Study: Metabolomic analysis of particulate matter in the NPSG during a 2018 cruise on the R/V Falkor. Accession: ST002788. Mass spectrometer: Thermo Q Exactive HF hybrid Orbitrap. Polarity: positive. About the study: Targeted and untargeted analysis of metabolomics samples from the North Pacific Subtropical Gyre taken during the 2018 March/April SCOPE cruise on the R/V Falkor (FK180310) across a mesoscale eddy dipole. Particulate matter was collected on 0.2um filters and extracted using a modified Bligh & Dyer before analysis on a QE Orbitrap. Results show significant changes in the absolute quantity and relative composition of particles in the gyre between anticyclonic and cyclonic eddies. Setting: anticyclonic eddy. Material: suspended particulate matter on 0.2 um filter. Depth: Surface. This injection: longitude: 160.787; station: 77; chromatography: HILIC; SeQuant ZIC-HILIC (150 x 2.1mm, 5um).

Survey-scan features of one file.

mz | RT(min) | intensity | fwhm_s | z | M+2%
379.917 | 21.31 | 2.4e5 | 29 | - | -
803.286 | 21.31 | 2.2e5 | 18 | - | -
717.771 | 21.31 | 2.1e5 | 18 | - | -
868.729 | 21.31 | 2.0e5 | 7 | - | -
631.863 | 21.31 | 2.0e5 | 27 | - | -
139.018 | 21.31 | 1.9e5 | 23 | - | -
90.526 | 21.31 | 1.7e5 | 8 | - | -
556.852 | 21.31 | 1.4e5 | 10 | - | -
613.840 | 21.32 | 2.8e5 | 29 | - | -
622.859 | 21.32 | 2.1e5 | 20 | - | -
792.795 | 21.34 | 2.6e5 | 6 | - | -
664.789 | 21.34 | 2.6e5 | 18 | - | -
748.772 | 21.34 | 1.7e5 | 9 | - | -
695.789 | 21.34 | 1.7e5 | 8 | - | -
82.027 | 21.34 | 1.2e5 | 10 | - | -
145.980 | 21.35 | 3.6e5 | 30 | - | -
591.858 | 21.35 | 3.0e5 | 18 | - | -
295.934 | 21.35 | 2.2e5 | 25 | - | -
505.843 | 21.35 | 2.1e5 | 11 | - | -
118.065 | 21.35 | 1.6e5 | 18 | - | -
820.292 | 21.37 | 2.6e5 | 16 | - | -
834.786 | 21.38 | 2.2e5 | 33 | - | -
443.904 | 21.38 | 2.0e5 | 22 | - | -
633.780 | 21.38 | 1.8e5 | 10 | - | -
558.825 | 21.38 | 1.8e5 | 11 | - | -
532.814 | 21.38 | 1.7e5 | 5 | - | -
498.357 | 21.38 | 1.6e5 | 11 | - | -
876.775 | 21.38 | 1.5e5 | 6 | - | -
797.807 | 21.39 | 3.0e5 | 11 | - | -
874.305 | 21.39 | 3.0e5 | 21 | - | -
664.850 | 21.39 | 2.9e5 | 50 | - | -
128.817 | 21.39 | 1.8e5 | 11 | - | -
560.859 | 21.39 | 1.4e5 | 7 | - | -
129.031 | 21.41 | 2.4e5 | 18 | - | -
790.823 | 21.41 | 2.4e5 | 46 | - | -
537.874 | 21.41 | 2.4e5 | 24 | - | -
536.843 | 21.41 | 2.3e5 | 22 | - | -
761.294 | 21.41 | 2.0e5 | 5 | - | -
398.847 | 21.41 | 1.6e5 | 9 | - | -
179.065 | 21.41 | 1.5e5 | 8 | - | -
102.034 | 21.42 | 3.6e5 | 18 | - | -
463.899 | 21.42 | 3.1e5 | 33 | - | -
94.547 | 21.42 | 2.8e5 | 5 | - | -
73.532 | 21.42 | 2.6e5 | 11 | - | -
475.874 | 21.42 | 2.4e5 | 15 | - | -
851.292 | 21.42 | 2.2e5 | 10 | 2 | -
838.768 | 21.42 | 2.2e5 | 14 | - | -
529.358 | 21.42 | 2.2e5 | 10 | - | -
780.713 | 21.42 | 1.9e5 | 13 | - | -
569.814 | 21.42 | 1.8e5 | 7 | - | -
827.740 | 21.42 | 1.4e5 | 6 | - | -
509.348 | 21.42 | 1.4e5 | 7 | - | -
229.950 | 21.42 | 1.4e5 | 10 | - | -
810.770 | 21.44 | 2.4e5 | 38 | - | -
114.559 | 21.44 | 2.4e5 | 71 | - | -
706.840 | 21.44 | 2.2e5 | 8 | - | -
740.817 | 21.44 | 2.1e5 | 15 | - | -
741.286 | 21.44 | 1.8e5 | 12 | - | -
122.970 | 21.44 | 1.6e5 | 10 | - | -
726.790 | 21.45 | 2.8e5 | 6 | - | -
778.301 | 21.45 | 2.5e5 | 9 | - | -
611.806 | 21.45 | 2.5e5 | 10 | - | -
622.797 | 21.45 | 2.4e5 | 26 | - | -
668.295 | 21.45 | 2.0e5 | 8 | - | -
529.845 | 21.45 | 1.8e5 | 26 | - | -
186.918 | 21.45 | 1.5e5 | 5 | - | -
683.327 | 21.45 | 1.4e5 | 6 | - | -
569.838 | 21.45 | 1.3e5 | 10 | - | -
673.807 | 21.47 | 3.1e5 | 9 | - | -
594.832 | 21.47 | 2.3e5 | 53 | - | -
540.349 | 21.47 | 2.3e5 | 37 | - | -
458.875 | 21.47 | 2.2e5 | 11 | - | -
795.739 | 21.47 | 2.1e5 | 14 | - | -
480.820 | 21.47 | 2.0e5 | 23 | - | -
485.832 | 21.47 | 1.9e5 | 6 | - | -
123.081 | 21.47 | 1.8e5 | 7 | - | -
80.954 | 21.47 | 1.7e5 | 19 | - | -
832.754 | 21.47 | 1.7e5 | 5 | - | -
606.295 | 21.47 | 1.2e5 | 4 | - | -
631.816 | 21.48 | 3.4e5 | 27 | - | -
642.807 | 21.48 | 3.0e5 | 18 | - | -
629.843 | 21.48 | 2.7e5 | 21 | - | -
506.874 | 21.48 | 2.6e5 | 18 | - | -
292.882 | 21.48 | 2.5e5 | 17 | - | -
374.892 | 21.48 | 2.0e5 | 7 | - | -
160.901 | 21.48 | 1.9e5 | 9 | - | -
586.785 | 21.48 | 1.6e5 | 7 | - | -
514.833 | 21.48 | 1.5e5 | 4 | - | -
254.932 | 21.48 | 1.5e5 | 4 | - | -
103.051 | 21.48 | 1.3e5 | 9 | - | -
94.547 | 21.50 | 3.1e5 | 4 | - | -
736.748 | 21.50 | 2.6e5 | 14 | - | -
857.739 | 21.50 | 2.2e5 | 10 | - | -
736.309 | 21.50 | 1.7e5 | 4 | - | -
544.829 | 21.50 | 1.4e5 | 8 | - | -
